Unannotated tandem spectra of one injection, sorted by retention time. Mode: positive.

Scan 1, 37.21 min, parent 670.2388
vs, > 50 %: 355.0221, 371.0436, 593.0095
s, 15–50 %: 445.0638, 607.2747, 652.3953
m, 4–15 %: 223.1112, 505.1559, 572.6031, 577.1796

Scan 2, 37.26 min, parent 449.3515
vs, > 50 %: 141.0789, 142.0603, 290.0817, 291.0910, 308.1360, 309.1200
s, 15–50 %: 85.1204, 289.0141, 313.3056, 431.3475

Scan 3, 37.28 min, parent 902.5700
vs, > 50 %: 286.9127
s, 15–50 %: 455.3362, 456.3420, 469.4288, 470.4372, 884.6942
m, 4–15 %: 639.3301, 647.3456, 766.5441, 842.5184

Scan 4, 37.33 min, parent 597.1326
vs, > 50 %: 519.9838, 578.6633, 579.5183
s, 15–50 %: 311.2886, 515.2835, 533.6146, 541.4578, 551.4133, 561.5515, 580.4227

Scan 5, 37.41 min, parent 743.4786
vs, > 50 %: 194.9838, 549.5740, 571.5315
m, 4–15 %: 589.5371
w, ≤ 4 %: 176.9621, 413.3199, 487.3891, 507.4193, 572.5845, 725.5809

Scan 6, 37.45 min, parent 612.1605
vs, > 50 %: 223.0623, 281.0497, 299.0603, 355.0681
s, 15–50 %: 225.0419
m, 4–15 %: 285.0088, 297.0812
w, ≤ 4 %: 124.0968, 421.6818, 478.9400

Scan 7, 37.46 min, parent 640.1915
vs, > 50 %: 280.9910, 297.0119, 594.9839
s, 15–50 %: 298.9502, 355.1073, 373.1486
m, 4–15 %: 371.1190, 577.3129, 583.3898, 622.2804

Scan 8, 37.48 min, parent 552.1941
vs, > 50 %: 371.0461
s, 15–50 %: 445.0874
m, 4–15 %: 221.0222, 237.1593, 238.1764, 239.1434, 240.2100, 355.0982, 507.4761, 534.4908

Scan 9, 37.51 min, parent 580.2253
vs, > 50 %: 371.1112, 445.1796
s, 15–50 %: 562.5802, 564.0388
m, 4–15 %: 221.1554, 355.0956, 482.4826, 517.4464, 535.4171, 561.8185

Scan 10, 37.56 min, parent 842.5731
vs, > 50 %: 625.5543
s, 15–50 %: 549.5513, 624.6149, 657.6277, 671.6111, 824.6920
m, 4–15 %: 387.2772, 623.6901, 761.5952, 782.5387

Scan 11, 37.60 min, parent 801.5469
vs, > 50 %: 219.1594
s, 15–50 %: 783.9161, 784.6764
m, 4–15 %: 203.0981, 728.4983, 782.9377
w, ≤ 4 %: 184.0579, 616.4265, 672.4493, 727.4982

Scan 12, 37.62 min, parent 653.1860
vs, > 50 %: 447.1789, 590.4885, 635.5503
s, 15–50 %: 589.6113, 597.2868, 607.5990, 608.3841, 634.8751, 636.4867, 637.3093

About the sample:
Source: Mus musculus
Mass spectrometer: LTQ Orbitrap Velos Pro
Study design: Lipidomics of mouse lung after infection with wild-type or mutant H7N9 influenza virus, compared with mock inoculation. Lungs were collected at 1, 2, 4 and 7 days after infection with about 5 biological replicates per group.
Material: lung
Method: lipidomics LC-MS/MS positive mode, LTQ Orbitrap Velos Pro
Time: 2 days
Study: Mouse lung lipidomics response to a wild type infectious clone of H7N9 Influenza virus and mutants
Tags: omics, lipidomics, H7N9
